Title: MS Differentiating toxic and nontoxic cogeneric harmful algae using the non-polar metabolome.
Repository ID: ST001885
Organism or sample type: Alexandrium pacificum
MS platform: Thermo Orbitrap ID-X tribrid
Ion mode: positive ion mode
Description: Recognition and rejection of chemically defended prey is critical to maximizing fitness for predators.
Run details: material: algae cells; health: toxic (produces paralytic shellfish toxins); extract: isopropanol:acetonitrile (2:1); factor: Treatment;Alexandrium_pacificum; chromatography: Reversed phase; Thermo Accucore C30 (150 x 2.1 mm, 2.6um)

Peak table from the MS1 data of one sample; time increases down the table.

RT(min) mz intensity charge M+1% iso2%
7.40 1661.365 6.1e5 - - -
7.40 748.661 5.8e5 - - -
7.40 916.796 5.7e5 1 79 -
7.40 1562.219 5.1e5 - - -
7.41 1042.786 4.6e6 1 80 32
7.41 845.663 3.2e6 1 56 18
7.41 868.739 3.1e6 - - -
7.41 1405.122 2.1e6 1 113 59
7.41 888.766 1.7e6 1 70 -
7.41 1662.370 1.0e6 1 92 56
7.41 1719.356 8.1e5 - - -
7.41 1505.015 5.6e5 1 131 92
7.42 1713.396 2.1e6 1 108 70
7.42 1768.367 1.0e6 1 94 75
7.42 1687.378 6.5e5 1 94 61
7.43 1763.412 3.9e6 1 111 84
7.43 1813.427 2.7e6 1 124 89
7.43 1737.397 1.9e6 1 123 69
7.43 946.786 1.7e6 1 75 -
7.43 932.771 8.5e5 - - -
7.43 1469.065 6.9e5 - - -
7.43 1742.352 5.3e5 - - -
7.43 545.457 5.2e5 - - -
7.44 1787.412 1.7e6 1 156 -
7.44 1431.137 1.7e6 1 137 57
7.44 1838.431 1.6e6 1 103 69
7.44 948.765 1.3e6 1 65 50
7.44 1762.400 9.1e5 - - -
7.44 1487.200 7.9e5 1 90 -
7.44 1718.351 6.6e5 - - -
7.44 1792.369 5.5e5 1 145 108
7.44 897.838 5.3e5 - - -
7.44 957.795 5.3e5 - - -
7.45 945.694 3.6e6 1 62 -
7.45 938.781 2.7e6 1 64 -
7.45 776.677 2.6e6 1 65 18
7.45 969.774 1.8e6 - - -
7.45 896.770 1.6e6 1 71 -
7.45 173.449 1.4e6 - - -
7.45 810.734 1.3e6 1 41 -
7.45 921.694 1.1e6 - - -
7.45 796.739 9.2e5 1 72 -
7.45 996.802 9.0e5 1 79 -
7.45 1863.444 8.9e5 1 126 106
7.45 1494.077 7.4e5 1 78 -
7.45 1818.382 6.5e5 1 105 91
7.45 1377.383 5.8e5 - - -
7.46 958.786 3.2e6 1 55 -
7.46 972.802 3.1e6 1 55 -
7.46 892.796 2.7e6 1 63 20
7.46 782.724 1.5e6 1 49 -
7.46 930.746 1.3e6 1 62 -
7.46 1378.384 8.8e5 1 91 45
7.47 1567.038 3.8e6 1 97 45
7.47 866.781 3.3e6 1 57 18
7.47 1050.849 1.6e6 - - -
7.47 788.656 1.1e6 - - -
7.47 1837.429 6.9e5 - - -
7.47 1403.142 6.6e5 1 105 -
7.47 846.755 6.0e5 - - -
7.48 1461.184 8.6e5 1 80 41
7.48 1435.169 8.1e5 1 68 -
7.48 936.859 7.2e5 - - -
7.48 898.751 6.1e5 - - -
7.48 1409.940 5.4e5 1 133 -
7.48 1518.078 5.4e5 - - -
7.48 1018.786 3.9e6 1 71 27
7.48 898.786 3.1e6 1 61 24
7.48 1431.000 2.5e6 1 101 46
7.48 1544.093 2.2e6 1 89 49
7.48 808.739 1.5e6 1 50 -
7.48 810.698 1.1e6 1 59 -
7.48 1106.838 9.8e5 1 92 -
7.48 842.724 8.9e5 - - -
7.48 956.791 8.7e5 - - -
7.48 836.713 8.2e5 1 53 -
7.48 822.755 7.6e5 - - -
7.49 764.677 3.6e6 1 57 13
7.49 1062.849 3.5e6 1 77 23
7.49 786.734 3.4e6 1 63 23
7.49 873.839 2.5e6 1 65 17
7.49 1076.865 2.2e6 1 70 26
7.49 887.855 2.0e6 1 53 -
7.49 819.648 1.7e6 1 53 -
7.49 1020.880 9.7e5 1 61 -
7.49 848.771 8.2e5 - - -
7.49 951.806 7.7e5 - - -
7.49 1393.122 5.9e5 1 108 -
7.50 940.797 1.6e6 1 74 -
7.50 998.729 1.3e6 - - -
7.50 997.726 1.3e6 - - -
7.50 834.755 8.7e5 1 57 -
7.50 792.687 7.7e5 1 43 -
7.51 1419.138 1.1e6 1 75 48
7.51 1591.175 9.8e5 1 109 58
7.52 894.755 2.0e6 - - -
7.53 937.870 4.1e6 1 68 27
7.53 963.821 2.9e6 - - -
7.53 976.833 2.6e6 - - -
7.53 948.713 1.7e6 - - -
7.53 920.770 1.2e6 - - -
7.53 974.875 8.1e5 - - -
7.53 908.771 5.7e5 1 83 -
7.54 1765.428 2.7e6 1 143 100
7.54 897.695 1.6e6 - - -
7.54 1791.443 1.4e6 1 162 -
7.54 1715.412 1.4e6 - - -
7.54 1770.384 9.5e5 1 120 -
7.54 937.669 7.1e5 1 59 53
7.54 1794.453 5.9e5 - - -
7.55 1444.062 2.5e6 1 91 50
7.55 1815.444 2.1e6 1 140 100
7.55 1841.460 1.4e6 1 103 67
7.55 960.859 1.3e6 1 68 -
7.55 1821.404 1.1e6 1 54 -
7.55 972.801 1.0e6 - - -
7.55 918.812 7.2e5 1 59 -
7.55 1292.405 5.2e5 - - -
7.56 1013.836 4.0e6 1 34 -
7.56 1026.849 3.3e6 1 78 34
7.56 934.843 2.1e6 1 69 -
7.56 1470.077 2.1e6 1 115 -
7.56 1044.802 1.9e6 1 83 30
7.56 948.859 1.2e6 1 60 -
7.56 949.716 7.2e5 - - -
7.56 845.721 6.8e5 - - -
7.56 975.878 5.4e5 - - -
7.57 1689.397 2.8e6 1 114 58
7.57 848.734 2.6e6 1 66 -
7.57 980.770 2.2e6 1 64 -
7.57 1739.413 2.2e6 1 104 69
7.57 846.755 1.4e6 1 55 -
7.57 1475.199 1.1e6 - - -
7.57 1641.388 8.8e5 - - -
7.57 1501.216 8.0e5 1 105 -
7.57 1694.352 7.5e5 1 148 -
7.57 1451.402 6.2e5 1 99 91
7.57 839.755 5.5e5 - - -
7.57 545.457 5.4e5 - - -
7.58 818.724 3.3e6 1 77 20
7.58 173.448 1.2e6 - - -
7.58 897.773 1.0e6 - - -
7.59 904.739 4.5e6 1 73 25
7.59 884.770 4.4e6 1 70 -
7.59 898.750 2.8e6 1 61 21
7.59 898.786 2.7e6 1 69 28
7.59 1613.366 2.5e6 1 115 72
7.59 819.647 1.7e6 - - -
7.59 829.711 1.3e6 - - -
7.59 1564.354 1.1e6 1 88 -
7.59 1618.321 8.1e5 1 110 63
7.59 495.441 7.6e5 - - -
7.59 968.828 7.5e5 - - -
7.59 1587.350 7.0e5 1 116 -
7.59 772.660 6.0e5 1 67 -
7.59 1668.338 6.0e5 1 150 -
7.59 1713.397 5.7e5 1 140 -
7.59 954.754 3.3e6 1 67 25
7.59 869.742 2.6e6 - - -
7.59 802.692 2.5e6 1 52 -
7.59 1663.381 2.1e6 1 108 67
7.59 1476.203 1.4e6 1 48 -
7.59 1637.366 9.7e5 1 95 -
7.59 882.755 6.1e5 - - -
7.59 1026.812 5.3e5 - - -
7.59 822.755 5.2e5 - - -
7.60 1407.137 3.9e6 1 82 48
7.60 726.661 1.6e6 1 64 -
7.60 995.788 1.2e6 1 53 -
7.60 1109.858 1.1e6 - - -
7.60 812.734 9.1e5 1 69 -
7.60 1108.854 8.5e5 - - -
7.60 1375.168 6.3e5 1 48 -
7.60 871.736 5.8e5 - - -
7.60 1558.108 5.5e5 - - -
7.61 1716.416 1.9e6 1 80 -
7.61 1520.093 1.3e6 1 80 55
7.61 866.779 1.3e6 1 58 -
7.61 752.677 9.8e5 1 63 -
7.61 1720.367 5.7e5 - - -
7.62 1459.169 3.0e6 1 112 51
7.62 900.744 2.5e6 1 69 20
7.62 921.772 1.8e6 - - -
7.63 1767.443 2.3e6 1 113 -
7.63 1742.431 1.8e6 - - -
7.63 1772.399 7.3e5 1 114 -
7.63 1134.866 5.4e5 - - -
7.64 1817.459 2.2e6 1 117 100
7.64 1515.231 2.0e6 1 99 61
7.64 1792.447 1.4e6 - - -
7.65 1039.852 3.6e6 1 43 -
7.65 1052.864 3.1e6 1 89 -
7.65 921.774 3.1e6 - - -
7.65 736.718 2.9e6 1 56 19
7.65 973.725 2.8e6 - - -
7.65 1489.216 2.7e6 1 119 61
7.65 920.771 2.7e6 - - -
7.65 971.790 2.2e6 - - -
7.65 823.823 2.0e6 1 68 21
7.65 837.839 1.6e6 1 59 15
7.65 1867.475 1.5e6 1 123 96
7.65 996.801 1.3e6 - - -
7.65 1843.475 1.2e6 1 134 108
7.65 1893.490 8.8e5 1 163 -
7.66 1455.032 1.4e6 1 100 58
7.66 1020.801 1.3e6 1 56 -
7.66 998.817 1.1e6 - - -
7.66 949.804 1.1e6 - - -
7.66 1822.415 6.8e5 1 160 -
7.66 963.684 6.5e5 1 34 -
7.66 934.787 6.0e5 - - -
7.66 812.713 5.7e5 - - -
7.67 828.708 2.2e6 - - -
7.67 1496.093 2.1e6 1 114 50
7.67 1458.077 2.0e6 1 110 69
7.67 878.723 1.9e6 1 75 -
7.67 1484.093 1.4e6 1 84 45
7.67 813.717 5.9e5 - - -
7.68 1498.410 4.4e6 1 142 -
7.68 772.649 2.6e6 1 46 -
7.68 1120.833 2.1e6 1 71 41
7.68 778.692 2.0e6 1 50 -
7.68 1133.858 1.4e6 - - -
7.68 1525.422 7.4e5 1 102 103
7.68 1697.371 6.3e5 1 89 -
7.68 848.771 5.9e5 - - -
7.68 862.729 5.7e5 - - -
7.68 863.732 5.4e5 - - -
7.69 821.663 4.5e6 1 70 18
7.69 847.679 3.2e6 1 65 17
7.69 845.733 2.6e6 1 27 -
7.69 930.755 1.2e6 1 82 -
7.69 874.750 1.2e6 1 50 -
7.69 875.854 6.8e5 - - -
7.69 1647.356 6.1e5 - - -
7.69 1403.075 5.5e5 - - -
7.70 1572.124 1.8e6 1 127 71
7.70 1615.382 1.2e6 1 88 65
7.70 1546.108 1.2e6 1 140 65
7.70 1643.406 1.1e6 - - -
7.70 872.771 8.5e5 - - -
7.70 1722.379 5.2e5 - - -
7.70 1667.412 1.8e6 1 107 78
7.70 1038.885 1.3e6 1 84 -
7.70 788.749 1.3e6 1 60 -
7.70 1693.425 1.2e6 1 83 -
7.70 1459.031 1.1e6 1 99 66
7.70 1724.392 6.4e5 - - -
7.70 1447.169 6.2e5 1 74 -
7.71 896.771 3.4e6 - - -
7.71 1132.854 1.6e6 - - -
7.71 890.781 1.5e6 1 51 -
7.71 766.708 9.8e5 1 59 -
7.71 1774.413 8.3e5 1 75 -
7.71 1110.869 8.3e5 - - -
7.71 939.684 5.5e5 - - -
7.72 1717.429 3.2e6 1 108 90
7.72 752.692 2.1e6 1 67 -
7.72 1743.443 1.8e6 1 161 96
7.72 1793.460 1.4e6 1 107 -
7.72 940.796 1.3e6 1 81 -
7.72 682.613 1.2e6 - - -
7.72 573.488 1.1e6 - - -
7.72 873.773 7.5e5 1 64 -
7.72 1583.335 6.6e5 1 152 -
7.72 824.734 5.3e5 - - -
7.73 1015.852 3.7e6 1 38 -
7.73 1028.864 3.5e6 1 55 37
7.73 903.764 3.1e6 - - -
7.73 974.817 3.0e6 1 61 26
7.73 947.779 2.0e6 - - -
7.73 855.727 1.7e6 1 32 -
7.73 798.719 1.3e6 1 49 -
7.73 665.587 1.3e6 1 51 -
7.73 959.782 1.0e6 - - -
7.73 982.785 6.2e5 - - -
7.73 769.706 5.6e5 - - -
7.73 972.837 5.2e5 - - -
7.74 804.708 2.3e6 1 54 19
7.74 1641.397 1.8e6 1 113 -
7.74 173.448 1.4e6 - - -
7.74 1824.430 1.2e6 1 105 66
7.74 1591.382 9.0e5 - - -
7.74 1010.817 7.1e5 1 78 -
7.74 999.812 6.5e5 - - -
7.75 1895.506 3.9e6 1 120 75
7.75 1845.490 3.0e6 1 122 92
7.75 1945.522 1.7e6 1 151 -
7.75 1692.416 1.3e6 - - -
7.75 1022.817 1.3e6 1 82 -
7.75 623.503 1.3e6 1 42 -
7.75 1000.744 1.1e6 - - -
7.75 949.726 1.1e6 1 84 -
7.75 961.805 8.5e5 - - -
7.75 989.700 7.5e5 - - -
7.76 902.760 4.3e6 - - -
7.76 1078.880 3.3e6 1 98 33
7.76 173.449 1.8e6 - - -
7.76 881.743 1.6e6 - - -
7.76 956.771 1.1e6 1 96 -
7.76 1874.447 9.2e5 1 144 67
7.76 683.617 6.4e5 - - -
7.76 960.802 5.8e5 - - -
7.77 854.724 3.1e6 - - -
7.77 824.770 2.9e6 1 72 -
7.77 1024.833 2.1e6 1 69 -
7.77 894.812 1.6e6 1 53 -
7.77 850.786 1.5e6 1 58 -
7.77 672.596 1.1e6 1 54 -
7.77 745.632 1.0e6 1 67 -
7.77 1111.873 8.8e5 - - -
7.77 796.739 8.6e5 - - -
7.77 495.441 7.4e5 - - -
7.77 1009.797 7.2e5 - - -
7.77 1925.465 5.7e5 - - -
7.78 836.771 2.4e6 1 55 21
7.78 998.808 1.4e6 - - -
7.78 999.741 1.3e6 - - -
7.78 1446.078 1.3e6 1 106 51
7.78 698.666 6.6e5 - - -
7.78 1438.444 5.2e5 - - -
7.79 1134.870 4.5e6 1 75 -
7.79 880.739 1.5e6 - - -
7.79 987.821 9.9e5 - - -
7.79 986.817 9.3e5 - - -
7.79 1139.825 7.9e5 1 91 -
7.79 762.734 6.5e5 1 76 -
7.79 849.838 5.8e5 - - -
7.79 931.758 5.6e5 - - -
7.80 1695.435 8.4e5 - - -
7.80 771.647 7.4e5 - - -
7.80 1440.443 6.5e5 1 82 -
7.80 904.740 5.9e5 - - -
7.80 1204.947 5.7e5 - - -
7.81 876.802 4.4e6 1 71 24
7.81 1572.429 3.3e6 1 142 -
7.81 1498.108 2.2e6 1 85 48
7.81 1644.413 8.5e5 - - -
7.81 1617.398 7.0e5 1 120 -
7.81 1699.386 6.8e5 - - -
7.81 926.817 4.6e6 1 63 23
7.81 797.663 3.0e6 1 53 15
7.81 820.739 1.7e6 1 41 -
7.81 848.770 9.4e5 1 60 -
7.81 1600.440 7.9e5 1 85 103
7.81 1022.890 6.6e5 1 58 -
7.81 898.785 6.4e5 1 62 -
7.81 1332.983 5.9e5 1 45 -
7.82 847.679 3.5e6 1 49 18
7.82 1160.885 2.4e6 1 99 44
7.82 1046.817 1.1e6 1 57 26
7.82 871.758 1.0e6 - - -
7.82 1090.880 7.3e5 1 61 -
7.84 928.775 4.1e6 1 63 23
7.84 478.389 3.6e6 1 31 -
7.85 1148.864 3.9e6 1 94 42
7.85 1136.885 3.3e6 - - -
7.85 990.848 3.2e6 1 66 -
7.85 856.739 2.7e6 - - -
7.85 925.726 1.8e6 1 64 28
7.85 932.770 1.7e6 1 77 20
7.85 492.405 1.6e6 1 39 -
7.85 974.854 1.4e6 1 62 21
7.85 866.781 1.3e6 1 55 -
7.85 962.875 8.9e5 1 69 -
7.85 988.869 7.2e5 1 71 27
7.85 910.734 7.0e5 - - -
7.85 1586.161 7.0e5 - - -
7.85 909.731 6.8e5 - - -
7.86 906.755 3.2e6 1 73 -
7.86 892.797 2.4e6 1 63 -
7.86 975.741 2.1e6 1 56 29
7.86 1461.185 9.2e5 1 103 64
7.86 1487.200 7.1e5 1 79 -
7.86 1141.841 5.7e5 1 92 -
7.87 1040.864 2.4e6 1 80 36
7.87 998.808 2.1e6 1 23 -
7.87 880.718 1.2e6 1 70 28
7.87 831.727 1.1e6 - - -
7.87 684.650 5.1e5 - - -
7.88 849.694 3.3e6 1 62 15
7.88 946.777 2.7e6 1 49 -
7.88 876.765 2.7e6 1 54 -
7.88 1137.889 2.6e6 1 52 -
7.88 1054.880 1.7e6 1 79 26
7.88 1072.833 1.0e6 1 93 33
7.88 1847.507 5.6e5 1 144 80
7.88 1799.497 5.4e5 - - -
7.89 847.749 3.6e6 - - -
7.89 1651.388 1.0e6 - - -
7.89 900.802 8.6e5 1 59 -
7.89 1822.493 7.0e5 - - -
7.90 1645.427 3.8e6 1 125 -
7.90 1700.399 1.4e6 1 120 93
7.90 1751.419 1.4e6 - - -
7.90 1777.434 8.3e5 - - -
7.91 1771.475 3.1e6 1 108 97
7.91 874.786 1.7e6 1 71 18
7.91 1674.385 1.3e6 1 160 86
7.91 1643.413 1.2e6 1 97 -
